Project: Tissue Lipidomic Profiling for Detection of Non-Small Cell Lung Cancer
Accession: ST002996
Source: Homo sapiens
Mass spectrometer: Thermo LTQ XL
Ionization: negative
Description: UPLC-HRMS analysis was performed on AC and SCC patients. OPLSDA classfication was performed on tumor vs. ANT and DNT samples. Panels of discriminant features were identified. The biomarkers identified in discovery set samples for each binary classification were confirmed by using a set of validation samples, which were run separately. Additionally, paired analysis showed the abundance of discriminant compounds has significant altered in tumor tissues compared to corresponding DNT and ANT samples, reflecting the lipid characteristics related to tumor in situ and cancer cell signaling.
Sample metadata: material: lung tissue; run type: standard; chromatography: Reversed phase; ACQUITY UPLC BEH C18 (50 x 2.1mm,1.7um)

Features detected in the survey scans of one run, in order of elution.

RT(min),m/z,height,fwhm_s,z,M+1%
12.81,220.8764,1.1e4,14,-,-
12.81,166.0398,1.1e4,7,-,-
12.83,240.0155,2.1e4,101,-,-
12.83,165.0293,1.6e4,18,-,-
12.83,813.4701,1.5e4,39,-,-
12.83,328.9757,1.5e4,15,-,-
12.83,222.0270,1.3e4,9,-,-
12.83,280.9824,1.2e4,15,-,-
12.85,126.0293,1.4e4,32,-,-
12.85,264.9337,1.2e4,16,-,-
12.85,471.9822,1.2e4,27,-,-
12.85,168.0554,1.1e4,11,-,-
12.87,125.8985,2.0e4,11,-,-
12.87,180.0038,1.6e4,51,-,-
12.87,174.0296,1.4e4,10,-,-
12.87,112.0388,1.3e4,25,-,-
12.89,199.0249,1.6e4,34,-,-
12.89,172.0139,1.6e4,104,-,-
12.89,258.9585,1.5e4,35,-,-
12.91,221.0302,2.0e4,11,-,-
12.91,243.0152,1.5e4,44,-,-
12.91,209.9757,1.3e4,9,-,-
12.93,289.0548,1.3e4,14,-,-
12.93,159.9775,1.2e4,26,-,-
12.93,247.0353,1.2e4,15,-,-
12.93,205.0244,1.0e4,9,-,-
12.95,209.0454,1.5e4,13,-,-
12.95,176.0340,1.3e4,7,-,-
12.95,186.0660,1.1e4,12,-,-
12.95,260.9315,9.4e3,9,-,-
12.97,161.0343,1.4e4,34,-,-
12.97,241.1437,1.2e4,19,-,-
12.97,191.0340,1.2e4,8,-,-
12.97,125.0593,9.9e3,13,-,-
12.99,257.8185,1.7e4,34,-,-
12.99,122.0313,1.7e4,43,-,-
12.99,257.1752,1.6e4,25,-,-
12.99,164.8941,1.5e4,31,-,-
12.99,240.9995,1.4e4,12,-,-
12.99,286.0264,1.2e4,11,-,-
13.01,211.1328,1.5e4,19,-,-
13.01,189.8877,1.3e4,16,-,-
13.01,180.9806,1.2e4,10,-,-
13.03,153.0543,2.2e4,17,-,-
13.03,161.8927,1.6e4,33,-,-
13.03,298.9567,1.3e4,7,-,-
13.03,165.9048,1.3e4,17,-,-
13.03,284.9495,1.2e4,5,-,-
13.03,217.9876,1.0e4,13,-,-
13.05,143.0346,2.3e4,13,-,-
13.05,183.0035,1.8e4,100,-,-
13.05,189.0294,1.5e4,29,-,-
13.05,231.0150,1.5e4,34,-,-
13.05,243.1788,1.4e4,19,-,-
13.05,193.0503,1.4e4,49,-,-
13.05,219.8775,1.3e4,13,-,-
13.05,254.0313,9.2e3,10,-,-
13.07,314.8330,1.8e4,36,-,-
13.07,108.0187,1.7e4,54,-,-
13.07,220.8764,1.1e4,12,-,-
13.09,223.0099,1.4e4,30,-,-
13.09,127.9973,1.4e4,10,-,-
13.09,308.9339,1.2e4,20,-,-
13.09,582.8798,1.2e4,11,-,-
13.09,166.0397,1.2e4,11,-,-
13.11,174.0296,1.7e4,11,-,-
13.11,147.0549,1.4e4,13,-,-
13.11,168.0554,1.1e4,11,-,-
13.13,161.9770,1.7e4,14,-,-
13.13,440.9110,1.6e4,19,-,-
13.13,127.8957,1.3e4,23,-,-
13.13,223.0967,1.0e4,7,-,-
13.14,188.9930,2.0e4,20,-,-
13.14,219.0145,1.4e4,27,-,-
13.14,471.9824,1.2e4,8,-,-
13.16,114.0180,1.4e4,35,-,-
13.16,184.0503,1.4e4,36,-,-
13.16,230.0198,1.2e4,11,-,-
13.16,392.9296,1.2e4,7,-,-
13.16,175.0136,1.1e4,10,-,-
13.16,119.0001,1.0e4,12,-,-
13.18,204.0291,1.6e4,45,-,-
13.18,141.0902,1.4e4,14,-,-
13.18,135.0548,1.2e4,17,-,-
13.21,125.8987,2.1e4,26,-,-
13.21,209.0455,1.5e4,10,-,-
13.21,186.0660,1.3e4,15,-,-
13.21,328.9756,1.3e4,7,-,-
13.21,228.7978,1.1e4,20,-,-
13.21,338.9941,1.1e4,10,-,-
13.21,255.1595,1.1e4,8,-,-
13.22,149.0455,1.5e4,8,-,-
13.24,199.1328,1.2e4,8,-,-
13.24,210.8830,1.1e4,11,-,-
13.24,304.9134,1.1e4,14,-,-
13.26,201.0406,1.7e4,51,-,-
13.26,224.9983,1.6e4,17,-,-
13.26,112.9809,1.5e4,20,-,-
13.26,215.0917,1.4e4,11,-,-
13.26,219.9830,1.3e4,20,-,-
13.28,176.8247,2.1e4,68,-,-
13.28,295.9654,1.8e4,39,-,-
13.28,172.0140,1.4e4,27,-,-
13.30,173.8300,1.7e4,27,-,-
13.30,339.1992,1.1e4,12,-,-
13.32,252.0883,1.8e4,29,-,-
13.32,114.9882,1.5e4,12,-,-
13.32,213.0762,1.3e4,13,-,-
13.32,142.0031,1.3e4,13,-,-
13.32,424.3300,1.2e4,8,-,-
13.34,356.9195,2.4e4,176,-,-
13.34,700.5029,1.9e4,17,-,-
13.34,184.0608,1.7e4,11,-,-
13.34,209.0094,1.6e4,27,-,-
13.34,236.0280,1.4e4,61,-,-
13.36,245.0671,1.9e4,23,-,-
13.36,177.0293,1.8e4,105,-,-
13.36,473.3056,1.6e4,21,-,-
13.36,161.0231,1.6e4,8,-,-
13.36,280.9379,1.5e4,24,-,-
13.36,178.0245,1.4e4,37,-,-
13.36,212.0386,1.3e4,26,-,-
13.36,156.0292,1.1e4,8,-,-
13.38,163.0599,1.7e4,137,-,-
13.38,221.0299,1.6e4,24,-,-
13.38,168.0554,1.3e4,12,-,-
13.38,188.0997,1.3e4,14,-,-
13.40,495.3031,2.2e4,19,-,-
13.40,221.0811,1.3e4,31,-,-
13.42,136.8902,2.2e4,45,-,-
13.42,215.0916,1.8e4,28,-,-
13.42,240.9995,1.3e4,24,-,-
13.44,175.9581,2.1e4,20,-,-
13.44,493.2414,2.1e4,47,-,-
13.44,201.0759,2.0e4,12,-,-
13.44,198.0398,2.0e4,34,-,-
13.44,217.0257,1.7e4,55,-,-
13.44,481.3316,1.5e4,9,-,-
13.46,211.0965,2.2e4,15,-,-
13.46,166.0496,1.8e4,109,-,-
13.46,204.0291,1.6e4,21,-,-
13.48,281.2479,2.1e4,135,-,-
13.48,112.9798,2.0e4,43,-,-
13.48,276.1965,1.8e4,9,-,-
13.48,165.0292,1.7e4,12,-,-
13.48,225.1123,1.6e4,25,-,-
13.48,471.9825,1.6e4,17,-,-
13.48,274.9814,1.5e4,11,-,-
13.48,177.0544,1.4e4,9,-,-
13.48,280.9823,1.4e4,12,-,-
13.48,325.1838,1.3e4,7,-,-
13.50,414.9115,2.0e4,15,-,-
13.50,252.0157,1.6e4,11,-,-
13.50,138.0545,1.4e4,18,-,-
13.52,243.1594,1.9e4,51,-,-
13.52,137.0384,1.7e4,24,-,-
13.52,127.0749,1.6e4,11,-,-
13.52,241.1436,1.5e4,19,-,-
13.52,184.0503,1.5e4,9,-,-
13.54,714.4922,2.3e4,30,-,-
13.54,135.0436,2.0e4,17,-,-
13.54,939.6295,1.6e4,30,-,-
13.54,156.0652,1.3e4,9,-,-
13.56,150.0182,1.9e4,72,-,-
13.56,233.1022,1.8e4,31,-,-
13.56,585.4309,1.8e4,11,-,-
13.58,878.5138,2.2e4,33,-,-
13.60,446.9051,2.4e4,98,-,-
13.60,750.5430,2.0e4,45,-,-
13.60,209.1172,2.0e4,14,-,-
13.60,102.0081,1.9e4,76,-,-
13.60,215.8366,1.9e4,25,-,-
13.60,155.8727,1.6e4,14,-,-
13.60,164.9259,1.6e4,19,-,-
13.60,209.0092,1.4e4,7,-,-
13.60,178.9924,1.4e4,11,-,-
13.62,211.1329,2.5e4,9,-,-
13.62,206.0196,2.3e4,33,-,-
13.62,842.5909,2.2e4,53,-,-
13.62,155.9756,2.2e4,12,-,-
13.62,339.1995,2.1e4,7,-,-
13.62,124.0024,2.1e4,19,-,-
13.62,481.3315,2.1e4,9,-,-
13.62,221.0297,2.0e4,88,-,-
13.62,211.8814,1.7e4,8,-,-
13.62,164.0452,1.5e4,9,-,-
13.62,185.0056,1.3e4,19,-,-
13.64,195.0657,2.4e4,33,-,-
13.64,145.0141,2.2e4,19,-,-
13.64,238.0723,2.1e4,47,-,-
13.64,141.0887,1.9e4,31,-,-
13.64,697.4809,1.8e4,12,-,-
13.64,163.9976,1.8e4,39,-,-
13.64,101.0367,1.7e4,9,-,-
13.66,601.5019,2.1e4,15,-,-
13.66,332.0593,1.9e4,27,-,-
13.66,195.1015,1.7e4,48,-,-
13.66,940.6304,1.7e4,27,-,-
13.66,473.3054,1.6e4,8,-,-
13.68,358.0837,2.2e4,25,-,-
